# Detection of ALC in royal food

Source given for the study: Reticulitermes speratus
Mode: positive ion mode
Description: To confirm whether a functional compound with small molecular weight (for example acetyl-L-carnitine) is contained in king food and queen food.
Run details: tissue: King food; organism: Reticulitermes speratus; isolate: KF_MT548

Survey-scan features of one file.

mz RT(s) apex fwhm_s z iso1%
436.775 23 1.4e5 8 - -
184.076 23 1.1e5 7 - -
129.128 23 2.3e6 3 - -
103.076 23 1.5e5 7 - -
175.097 23 1.4e5 18 - -
218.035 23 1.1e5 30 - -
164.990 23 8.6e4 3 - -
166.062 23 8.3e4 3 - -
173.029 24 4.5e6 11 - -
183.081 24 3.0e6 12 - -
167.107 24 2.9e5 13 - -
252.065 24 2.1e5 15 - -
194.019 24 1.1e5 5 - -
208.039 24 7.8e4 3 - -
472.289 24 2.4e5 11 - -
279.093 24 1.1e5 5 - -
111.045 24 1.1e5 4 - -
178.003 24 1.0e5 4 - -
118.979 25 1.3e7 6 - -
164.988 25 1.6e5 5 - -
387.146 25 1.4e5 16 - -
418.165 25 1.1e5 12 - -
220.050 25 1.0e5 7 - -
391.109 25 9.4e4 22 - -
174.988 25 8.0e4 3 - -
153.977 25 7.5e4 3 - -
163.977 26 1.5e7 11 - -
185.117 26 3.1e5 15 - -
229.038 26 1.3e5 34 - -
132.955 26 1.2e5 11 - -
335.223 26 1.2e5 10 - -
193.009 26 9.2e4 7 - -
203.179 26 8.6e4 5 - -
458.788 27 2.0e5 24 - -
165.067 27 7.1e4 4 - -
221.190 27 6.7e4 4 - -
122.060 27 1.3e5 34 - -
101.097 27 1.1e5 13 - -
423.274 27 1.1e5 4 - -
336.967 27 9.3e4 7 - -
152.006 27 9.0e4 14 - -
155.070 28 1.7e5 16 - -
146.995 28 1.5e5 10 - -
147.029 28 1.2e5 8 - -
223.064 29 8.1e6 15 - -
308.899 29 1.9e5 29 - -
517.837 29 1.5e5 8 - -
163.973 29 1.3e5 13 - -
193.011 29 1.2e5 10 - -
308.936 29 1.1e5 6 - -
108.960 29 1.0e5 5 - -
158.126 29 9.4e4 8 - -
153.128 29 1.4e7 6 - -
183.081 29 2.8e6 5 - -
371.089 29 2.4e5 25 - -
277.023 29 1.2e5 14 - -
225.038 29 1.2e5 15 - -
164.060 29 1.2e5 8 - -
371.378 29 1.1e5 25 - -
182.126 29 1.1e5 11 - -
199.279 29 6.4e4 4 - -
173.029 30 4.9e6 3 - -
171.149 30 2.8e6 17 - -
127.076 30 3.5e5 8 - -
401.262 30 1.3e5 8 - -
450.776 30 1.3e5 22 - -
152.008 30 1.2e5 27 - -
172.141 30 1.1e5 10 - -
167.059 30 1.1e5 6 - -
494.301 30 1.0e5 14 - -
233.011 30 8.3e4 5 - -
222.039 30 1.3e5 7 - -
178.003 30 1.2e5 11 - -
196.039 30 9.6e4 10 - -
199.060 30 6.6e4 4 - -
123.081 31 2.0e6 8 - -
194.019 31 1.4e5 7 - -
131.951 31 1.2e5 10 - -
166.062 31 1.0e5 16 - -
111.024 31 1.0e5 5 - -
197.118 31 8.7e4 8 - -
164.985 32 1.9e7 16 - -
132.958 32 7.0e6 12 1 1
139.055 32 1.7e6 7 - -
167.107 32 3.3e5 7 - -
185.117 32 2.9e5 3 - -
297.928 32 9.3e4 11 - -
149.012 32 1.3e7 5 - -
118.979 32 1.2e7 7 - -
125.039 32 6.6e6 5 - -
163.988 32 6.1e6 33 1 2
173.029 32 5.0e6 8 - -
137.133 32 4.4e6 11 - -
171.149 32 2.9e6 7 - -
120.980 32 1.8e6 15 - -
157.086 32 2.8e5 26 - -
325.178 32 1.3e5 11 - -
225.196 32 1.1e5 7 - -
459.290 32 1.1e5 11 - -
173.978 32 1.1e5 9 - -
176.985 32 1.0e5 29 - -
213.027 32 9.5e4 12 - -
163.977 33 1.6e7 13 - -
171.102 33 6.6e5 12 - -
165.981 33 1.2e5 17 - -
179.070 33 1.1e5 9 - -
125.981 33 1.0e5 13 - -
279.094 33 1.0e5 14 - -
145.050 33 9.1e4 5 - -
177.007 33 8.4e4 4 - -
281.248 33 1.4e5 8 - -
155.001 33 1.1e5 10 - -
179.064 33 1.0e5 14 - -
337.993 33 9.8e4 14 - -
181.086 33 9.8e4 7 - -
185.117 34 2.6e5 4 - -
165.112 34 1.2e5 19 - -
151.017 34 9.9e4 5 - -
137.991 34 9.2e4 8 - -
156.110 34 8.1e4 6 - -
132.959 35 6.9e6 3 - -
123.044 35 1.2e5 34 - -
200.015 35 1.1e5 4 - -
165.127 35 1.0e5 13 - -
208.054 35 9.4e4 7 - -
241.092 35 8.9e4 5 - -
129.128 35 2.4e6 31 - -
163.133 35 2.2e6 34 - -
149.117 35 1.6e5 22 - -
201.176 35 1.3e5 23 - -
203.993 35 1.2e5 11 - -
193.029 35 1.0e5 5 - -
178.047 35 8.0e4 8 - -
165.164 35 7.8e4 4 - -
199.097 35 7.6e4 8 - -
177.091 35 7.3e4 6 - -
127.076 36 3.6e5 6 - -
295.928 36 1.2e5 3 - -
406.124 36 1.2e5 31 - -
318.153 36 8.2e4 4 - -
121.018 36 1.3e5 20 - -
336.968 36 8.7e4 4 - -
225.027 36 7.7e4 5 - -
125.039 37 6.1e6 3 - -
123.004 37 1.2e5 16 - -
165.067 37 6.5e4 10 - -
133.962 38 1.2e5 11 - -
472.790 38 9.6e4 6 - -
235.086 38 8.5e4 8 - -
134.089 38 7.5e4 6 - -
313.077 38 7.3e4 5 - -
141.050 38 7.3e4 3 - -
185.117 38 3.1e5 6 - -
187.097 38 1.1e5 22 - -
357.236 38 1.1e5 7 - -
110.105 38 7.6e4 5 - -
153.128 39 1.4e7 7 - -
179.064 39 1.0e5 5 - -
236.173 39 1.0e5 5 - -
308.936 39 1.3e5 5 - -
206.024 40 1.1e5 17 - -
116.108 40 9.2e4 8 - -
137.133 41 4.5e6 16 - -
193.092 41 1.3e5 21 - -
221.190 41 1.0e5 14 - -
180.028 41 1.0e5 14 - -
375.102 41 9.3e4 19 - -
145.134 41 8.1e4 4 - -
118.979 41 1.1e7 8 - -
127.076 41 3.4e5 4 - -
329.005 41 2.7e5 38 - -
164.060 41 9.7e4 3 - -
239.059 41 9.4e4 6 - -
156.147 41 9.3e4 24 - -
168.981 42 4.4e6 24 - -
123.081 42 2.1e6 15 - -
141.055 42 1.3e5 5 - -
225.149 42 1.2e5 15 - -
211.133 42 9.7e4 4 - -
280.904 42 9.4e4 10 - -
115.039 42 9.2e4 4 - -
145.050 42 9.2e4 20 - -
199.170 42 1.8e7 29 - -
173.029 42 5.0e6 4 - -
183.081 42 3.0e6 19 - -
159.993 42 2.4e5 22 - -
223.170 42 1.1e5 5 - -
182.126 42 1.1e5 14 - -
117.055 42 9.8e4 6 - -
652.411 42 7.5e4 14 - -
132.955 42 7.1e4 5 - -
154.037 42 7.0e4 7 - -
153.128 43 1.5e7 4 - -
193.009 43 1.2e5 26 - -
494.302 43 1.0e5 6 - -
105.040 43 1.0e5 5 - -
517.838 44 2.3e5 3 - -
179.143 44 1.2e5 28 - -
150.990 44 1.2e5 9 - -
217.159 44 1.1e5 26 - -
203.128 44 8.5e4 6 - -
125.039 44 6.8e6 8 - -
173.029 44 5.3e6 3 - -
120.980 44 2.1e6 13 - -
238.050 44 1.3e5 28 - -
204.017 44 1.1e5 5 - -
127.076 45 3.6e5 4 - -
340.210 45 1.3e5 13 - -
107.972 45 9.8e4 5 - -
193.029 45 9.5e4 5 - -
172.105 45 9.1e4 8 - -
157.109 45 7.3e4 4 - -
194.019 45 1.4e5 6 - -
118.982 45 1.0e5 7 - -
108.960 45 1.0e5 20 - -
172.170 45 8.3e4 4 - -
179.077 45 7.2e4 3 - -
185.117 46 2.8e5 4 - -
179.992 46 1.1e5 28 - -
190.004 46 9.8e4 10 - -
201.149 46 1.0e5 14 - -
111.024 46 9.9e4 6 - -
164.059 46 9.6e4 5 - -
171.065 46 8.4e4 14 - -
197.117 46 7.5e4 2 - -
177.044 47 2.0e6 25 - -
371.090 47 2.6e5 23 - -
564.359 47 1.3e5 38 - -
295.024 47 1.1e5 9 - -
163.006 47 1.1e5 12 - -
308.936 47 1.0e5 9 - -
320.243 47 1.0e5 22 - -
201.112 47 8.3e4 10 - -
231.159 47 7.0e4 4 - -
164.985 48 1.7e7 3 - -
118.979 48 1.1e7 11 - -
173.029 48 4.8e6 4 - -
472.789 48 1.4e5 5 - -
199.174 48 1.3e5 7 - -
136.120 48 1.1e5 15 - -
125.039 48 6.5e6 11 - -
171.102 48 5.9e5 13 - -
275.237 48 1.1e5 21 - -
201.176 48 9.8e4 9 - -
178.029 48 7.5e4 5 - -
149.012 49 1.2e7 16 - -
127.076 49 3.6e5 10 - -
166.988 49 1.9e5 8 - -
511.829 49 9.6e4 4 - -
152.115 49 7.4e4 3 - -
199.279 49 6.0e4 6 - -
279.094 49 1.0e5 10 - -
110.105 49 8.2e4 9 - -
143.107 50 3.6e6 35 - -
164.990 50 1.4e5 7 - -
203.004 50 8.5e4 5 - -
166.981 50 8.1e4 10 - -
178.047 51 1.1e5 4 - -
153.128 51 1.4e7 4 - -
166.988 51 1.7e5 5 - -
167.070 51 1.1e5 19 - -
161.117 51 8.0e4 5 - -
196.087 51 7.9e4 8 - -
123.004 51 7.2e4 5 - -
141.014 51 6.8e4 4 - -
167.107 52 3.6e5 19 - -
445.790 52 1.1e5 4 - -
167.059 52 9.9e4 19 - -
182.071 52 9.7e4 7 - -
180.029 52 9.0e4 7 - -
165.067 52 6.7e4 4 - -
111.117 52 3.7e6 3 - -
100.084 53 8.7e4 4 - -
183.081 54 2.7e6 4 - -
185.117 54 3.0e5 8 - -
197.117 54 1.3e5 4 - -
203.128 54 8.9e4 5 - -
118.982 54 8.4e4 4 - -
164.985 54 1.6e7 7 - -
173.029 55 4.9e6 7 - -
137.133 55 4.4e6 4 - -
163.979 55 3.9e5 2 - -
153.131 55 9.7e4 5 - -
214.929 55 8.1e4 5 - -
218.035 55 1.0e5 5 - -
293.935 55 9.4e4 4 - -
387.147 56 1.3e5 23 - -
153.128 58 1.4e7 7 - -
